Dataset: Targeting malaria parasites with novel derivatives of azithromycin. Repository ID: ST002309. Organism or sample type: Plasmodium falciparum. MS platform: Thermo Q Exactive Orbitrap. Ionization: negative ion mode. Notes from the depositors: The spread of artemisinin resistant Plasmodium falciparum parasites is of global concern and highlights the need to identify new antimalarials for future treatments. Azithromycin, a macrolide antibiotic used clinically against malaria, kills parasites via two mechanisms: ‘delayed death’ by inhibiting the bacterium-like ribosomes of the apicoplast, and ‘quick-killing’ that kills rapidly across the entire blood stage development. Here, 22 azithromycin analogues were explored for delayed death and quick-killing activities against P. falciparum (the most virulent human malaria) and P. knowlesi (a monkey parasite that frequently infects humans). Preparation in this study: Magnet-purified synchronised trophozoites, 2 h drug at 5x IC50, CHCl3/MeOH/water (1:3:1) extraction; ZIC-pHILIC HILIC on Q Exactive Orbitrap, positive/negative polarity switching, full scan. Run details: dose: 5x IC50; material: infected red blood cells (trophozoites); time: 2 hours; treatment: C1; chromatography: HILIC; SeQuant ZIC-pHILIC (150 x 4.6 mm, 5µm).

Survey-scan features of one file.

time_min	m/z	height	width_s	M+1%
15.00	458.039	6.7e4	11	-
15.00	481.046	5.6e4	8	-
15.00	620.138	5.3e4	9	-
15.00	635.041	4.7e4	8	-
15.00	508.016	4.7e4	10	-
15.00	613.059	4.5e4	6	-
15.00	619.071	4.4e4	7	-
15.00	597.090	3.8e4	8	-
15.00	267.072	3.6e4	14	-
15.00	641.052	3.6e4	8	-
15.00	436.053	3.4e4	6	-
15.01	133.028	7.0e4	13	-
15.01	520.120	4.4e4	10	-
15.01	430.962	4.4e4	11	-
15.01	217.008	4.3e4	14	-
15.01	309.926	3.2e4	17	-
15.01	399.916	3.0e4	18	-
15.03	364.988	5.3e4	11	-
15.03	310.035	3.8e4	11	-
15.03	332.017	3.2e4	9	-
15.05	303.024	9.6e4	11	-
15.05	132.039	9.6e4	16	-
15.05	288.157	5.8e4	92	-
15.05	386.981	3.6e4	10	-
15.06	169.986	2.1e5	16	5
15.06	209.979	2.1e5	15	-
15.06	132.045	1.6e5	7	-
15.06	275.951	1.4e5	17	-
15.06	132.011	1.3e5	4	-
15.06	132.016	1.1e5	7	-
15.06	192.989	9.5e4	16	-
15.06	413.216	6.5e4	14	-
15.06	359.924	5.7e4	14	-
15.06	452.952	3.2e4	9	-
15.08	485.049	3.6e4	4	-
15.08	489.053	3.4e4	7	-
15.08	467.071	3.4e4	10	-
15.08	229.012	3.4e4	17	-
15.10	90.971	1.6e5	101	-
15.10	398.119	7.6e4	11	13
